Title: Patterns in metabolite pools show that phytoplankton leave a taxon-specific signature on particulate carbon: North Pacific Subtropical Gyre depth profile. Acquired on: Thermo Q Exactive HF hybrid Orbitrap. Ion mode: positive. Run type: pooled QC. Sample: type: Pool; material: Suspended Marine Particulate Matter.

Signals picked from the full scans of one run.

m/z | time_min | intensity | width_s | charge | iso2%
173.117 | 2.92 | 8.1e4 | 1 | - | -
185.117 | 2.92 | 7.6e4 | 10 | - | -
245.096 | 2.92 | 7.3e4 | 5 | - | -
105.066 | 2.92 | 6.6e4 | 138 | - | -
134.064 | 2.92 | 5.7e4 | 20 | - | -
187.133 | 2.92 | 5.7e4 | 7 | - | -
213.149 | 2.92 | 4.8e4 | 3 | - | -
142.051 | 2.92 | 4.7e4 | 6 | - | -
227.201 | 2.92 | 4.5e4 | 69 | - | -
199.097 | 2.92 | 4.0e4 | 17 | - | -
113.035 | 2.92 | 3.8e4 | 4 | - | -
153.102 | 2.92 | 3.7e4 | 13 | - | -
209.154 | 2.92 | 3.6e4 | 9 | - | -
165.091 | 2.92 | 3.5e4 | 5 | - | -
211.170 | 2.92 | 3.4e4 | 19 | - | -
145.061 | 2.92 | 2.6e5 | 155 | - | -
161.092 | 2.92 | 8.3e4 | 139 | - | -
339.165 | 2.92 | 5.0e4 | 7 | - | -
250.051 | 2.93 | 4.0e4 | 14 | - | -
133.086 | 2.94 | 3.7e4 | 7 | - | -
114.111 | 2.94 | 3.6e4 | 6 | - | -
214.064 | 2.95 | 5.5e4 | 1 | - | -
143.093 | 2.95 | 3.8e4 | 6 | - | -
171.101 | 2.95 | 5.0e4 | 9 | - | -
150.040 | 2.95 | 4.7e4 | 102 | - | -
198.011 | 2.95 | 3.4e4 | 3 | - | -
168.565 | 2.96 | 3.4e4 | 9 | - | -
271.115 | 2.97 | 6.1e5 | 4 | 1 | -
249.133 | 2.97 | 5.7e5 | 4 | 1 | -
294.191 | 2.97 | 5.5e5 | 4 | 1 | -
266.160 | 2.97 | 4.8e5 | 4 | 1 | -
99.045 | 2.97 | 2.0e5 | 6 | - | -
269.211 | 2.98 | 4.0e4 | 113 | - | -
158.081 | 2.98 | 3.4e4 | 2 | - | -
176.103 | 3.00 | 7.1e4 | 139 | - | -
185.115 | 3.01 | 4.8e5 | 7 | 1 | -
208.191 | 3.01 | 2.2e5 | 7 | - | -
120.085 | 3.01 | 5.2e4 | 143 | - | -
121.065 | 3.01 | 3.7e4 | 20 | - | -
217.107 | 3.01 | 4.2e4 | 4 | - | -
252.029 | 3.01 | 3.8e4 | 18 | - | -
183.138 | 3.01 | 3.5e4 | 31 | - | -
182.033 | 3.02 | 3.6e4 | 6 | - | -
180.160 | 3.03 | 1.7e5 | 13 | - | -
352.197 | 3.03 | 3.8e4 | 5 | - | -
151.092 | 3.04 | 4.4e4 | 9 | - | -
173.103 | 3.04 | 3.5e4 | 3 | - | -
100.064 | 3.05 | 8.3e4 | 115 | - | -
226.975 | 3.05 | 7.4e4 | 118 | - | -
149.056 | 3.05 | 5.9e4 | 136 | - | -
289.128 | 3.05 | 5.8e4 | 5 | - | -
129.128 | 3.05 | 4.0e4 | 16 | - | -
213.149 | 3.05 | 3.8e4 | 5 | - | -
519.140 | 3.05 | 3.6e4 | 40 | - | -
150.085 | 3.05 | 9.0e4 | 6 | - | -
189.135 | 3.05 | 6.3e4 | 73 | - | -
243.183 | 3.05 | 3.9e4 | 3 | - | -
217.089 | 3.06 | 2.6e5 | 152 | - | -
196.091 | 3.06 | 1.5e5 | 6 | 1 | -
186.087 | 3.06 | 1.4e5 | 154 | - | -
148.080 | 3.06 | 5.5e4 | 63 | - | -
147.113 | 3.06 | 3.9e4 | 34 | - | -
114.111 | 3.06 | 3.9e4 | 4 | - | -
175.108 | 3.06 | 3.7e4 | 29 | - | -
155.093 | 3.06 | 1.5e5 | 171 | - | -
188.103 | 3.06 | 1.3e5 | 133 | - | -
213.283 | 3.06 | 6.0e4 | 18 | - | -
214.901 | 3.06 | 5.5e4 | 21 | - | -
171.102 | 3.07 | 5.5e4 | 9 | - | -
211.170 | 3.07 | 3.6e4 | 4 | - | -
319.054 | 3.07 | 3.6e4 | 4 | - | -
216.096 | 3.07 | 2.2e5 | 25 | - | -
118.050 | 3.07 | 2.2e5 | 156 | - | -
102.067 | 3.07 | 1.3e5 | 170 | - | -
174.124 | 3.07 | 1.1e5 | 137 | - | -
162.087 | 3.07 | 6.8e4 | 126 | - | -
167.093 | 3.07 | 5.8e4 | 173 | - | -
106.050 | 3.08 | 2.5e5 | 151 | - | -
117.103 | 3.08 | 1.3e5 | 181 | - | -
159.030 | 3.08 | 1.2e5 | 148 | - | -
213.077 | 3.08 | 3.9e4 | 19 | - | -
187.133 | 3.08 | 3.4e4 | 2 | - | -
141.055 | 3.08 | 3.3e4 | 11 | - | -
214.064 | 3.08 | 7.2e4 | 8 | - | -
200.103 | 3.08 | 4.6e4 | 27 | - | -
184.540 | 3.09 | 4.5e4 | 13 | - | -
121.101 | 3.09 | 3.4e4 | 4 | - | -
132.066 | 3.10 | 1.8e5 | 160 | - | -
143.101 | 3.10 | 5.7e4 | 161 | - | -
100.087 | 3.10 | 6.2e5 | 181 | - | -
133.097 | 3.10 | 4.1e5 | 150 | - | -
115.087 | 3.10 | 3.6e5 | 188 | - | -
133.061 | 3.10 | 3.3e5 | 170 | - | -
135.077 | 3.10 | 2.5e5 | 159 | - | -
144.077 | 3.10 | 1.9e5 | 178 | - | -
163.071 | 3.10 | 1.8e5 | 139 | - | -
111.056 | 3.10 | 1.8e5 | 193 | - | -
130.061 | 3.10 | 1.7e5 | 171 | - | -
183.124 | 3.10 | 1.6e5 | 166 | - | -
149.092 | 3.10 | 1.2e5 | 142 | - | -
174.087 | 3.10 | 1.1e5 | 154 | - | -
173.092 | 3.10 | 8.9e4 | 113 | - | -
200.972 | 3.10 | 8.3e4 | 187 | - | -
96.056 | 3.10 | 6.8e4 | 177 | - | -
186.124 | 3.10 | 5.7e4 | 140 | - | -
211.062 | 3.10 | 4.1e4 | 26 | - | -
128.090 | 3.10 | 3.9e4 | 2 | - | -
245.096 | 3.10 | 3.7e4 | 2 | - | -
180.124 | 3.10 | 3.5e4 | 27 | - | -
137.107 | 3.10 | 3.4e4 | 13 | - | -
205.130 | 3.10 | 3.4e4 | 6 | - | -
159.077 | 3.11 | 1.1e5 | 134 | - | -
198.124 | 3.11 | 3.6e4 | 12 | - | -
214.115 | 3.12 | 1.0e5 | 8 | - | -
141.102 | 3.12 | 4.8e4 | 129 | - | -
172.108 | 3.12 | 3.3e5 | 153 | - | -
146.093 | 3.12 | 1.3e5 | 142 | - | -
168.077 | 3.12 | 9.7e4 | 169 | - | -
184.108 | 3.12 | 8.9e4 | 144 | - | -
177.087 | 3.12 | 8.5e4 | 23 | - | -
171.076 | 3.12 | 5.2e4 | 132 | - | -
222.098 | 3.12 | 4.7e4 | 4 | - | -
118.062 | 3.12 | 4.6e4 | 15 | - | -
457.112 | 3.12 | 4.1e4 | 3 | - | -
303.138 | 3.12 | 3.8e4 | 3 | - | -
169.097 | 3.12 | 3.7e4 | 5 | - | -
175.071 | 3.13 | 7.5e4 | 137 | - | -
158.081 | 3.13 | 3.5e4 | 10 | - | -
217.107 | 3.13 | 3.4e4 | 5 | - | -
232.120 | 3.14 | 8.9e4 | 3 | - | -
132.102 | 3.14 | 4.0e4 | 13 | - | -
274.090 | 3.15 | 3.3e4 | 6 | - | -
439.102 | 3.16 | 6.8e4 | 5 | - | -
213.135 | 3.16 | 3.9e4 | 44 | - | -
130.069 | 3.16 | 6.9e4 | 156 | - | -
98.048 | 3.16 | 3.6e4 | 47 | - | -
137.071 | 3.16 | 3.6e4 | 17 | - | -
116.082 | 3.17 | 3.2e5 | 185 | - | -
141.047 | 3.17 | 3.8e5 | 1 | - | -
127.050 | 3.17 | 2.1e5 | 60 | - | -
111.044 | 3.17 | 1.8e5 | 1 | - | -
99.014 | 3.17 | 4.2e4 | 24 | - | -
217.107 | 3.17 | 3.7e4 | 2 | - | -
138.055 | 3.17 | 3.7e4 | 6 | - | -
165.091 | 3.17 | 3.6e4 | 2 | - | -
189.060 | 3.17 | 3.4e4 | 3 | - | -
91.051 | 3.18 | 1.8e5 | 156 | - | -
153.077 | 3.18 | 6.7e4 | 170 | - | -
122.045 | 3.18 | 5.9e4 | 124 | - | -
171.102 | 3.18 | 5.8e4 | 5 | - | -
135.117 | 3.20 | 3.6e4 | 8 | - | -
354.033 | 3.20 | 3.6e4 | 2 | - | -
143.045 | 3.21 | 7.0e4 | 154 | - | -
221.170 | 3.21 | 4.5e4 | 5 | - | -
128.090 | 3.21 | 3.5e4 | 4 | - | -
121.101 | 3.21 | 3.6e4 | 7 | - | -
214.115 | 3.22 | 7.6e4 | 4 | - | -
214.064 | 3.22 | 6.9e4 | 3 | - | -
171.102 | 3.22 | 5.7e4 | 3 | - | -
120.056 | 3.22 | 4.3e4 | 121 | - | -
187.133 | 3.22 | 3.9e4 | 13 | - | -
122.060 | 3.22 | 3.5e4 | 36 | - | -
243.207 | 3.23 | 8.8e4 | 4 | - | -
161.056 | 3.23 | 8.2e4 | 138 | - | -
114.103 | 3.23 | 8.0e4 | 168 | - | -
190.119 | 3.23 | 5.3e4 | 119 | - | -
133.086 | 3.23 | 3.3e4 | 30 | - | -
375.214 | 3.23 | 4.4e4 | 4 | - | -
111.044 | 3.25 | 3.3e5 | 1 | - | -
109.029 | 3.25 | 1.9e5 | 2 | - | -
115.039 | 3.25 | 1.6e5 | 2 | - | -
145.050 | 3.25 | 1.5e5 | 1 | - | -
273.127 | 3.25 | 9.5e4 | 19 | - | -
245.096 | 3.25 | 6.8e4 | 6 | - | -
141.055 | 3.25 | 6.6e4 | 6 | - | -
274.122 | 3.25 | 4.3e4 | 6 | - | -
217.107 | 3.25 | 4.2e4 | 5 | - | -
289.128 | 3.25 | 3.6e4 | 6 | - | -
169.097 | 3.25 | 3.5e4 | 4 | - | -
142.050 | 3.25 | 3.4e4 | 8 | - | -
213.149 | 3.25 | 3.3e4 | 5 | - | -
334.140 | 3.26 | 6.3e4 | 7 | - | -
393.153 | 3.26 | 4.9e4 | 3 | - | -
195.138 | 3.26 | 3.5e4 | 80 | - | -
214.064 | 3.27 | 6.9e4 | 7 | - | -
171.101 | 3.27 | 5.6e4 | 3 | - | -
213.283 | 3.27 | 5.4e4 | 6 | - | -
302.208 | 3.27 | 3.8e4 | 3 | - | -
175.535 | 3.27 | 3.8e4 | 10 | - | -
128.090 | 3.27 | 3.4e4 | 18 | - | -
97.065 | 3.28 | 1.1e5 | 52 | - | -
214.901 | 3.29 | 5.4e4 | 3 | - | -
123.044 | 3.29 | 5.2e4 | 26 | - | -
204.098 | 3.29 | 4.0e4 | 69 | - | -
98.014 | 3.30 | 5.1e4 | 106 | - | -
123.092 | 3.30 | 4.8e4 | 146 | - | -
225.991 | 3.30 | 3.5e4 | 17 | - | -
141.047 | 3.31 | 3.0e5 | 2 | - | -
127.050 | 3.31 | 1.9e5 | 44 | - | -
98.097 | 3.31 | 6.7e4 | 205 | - | -
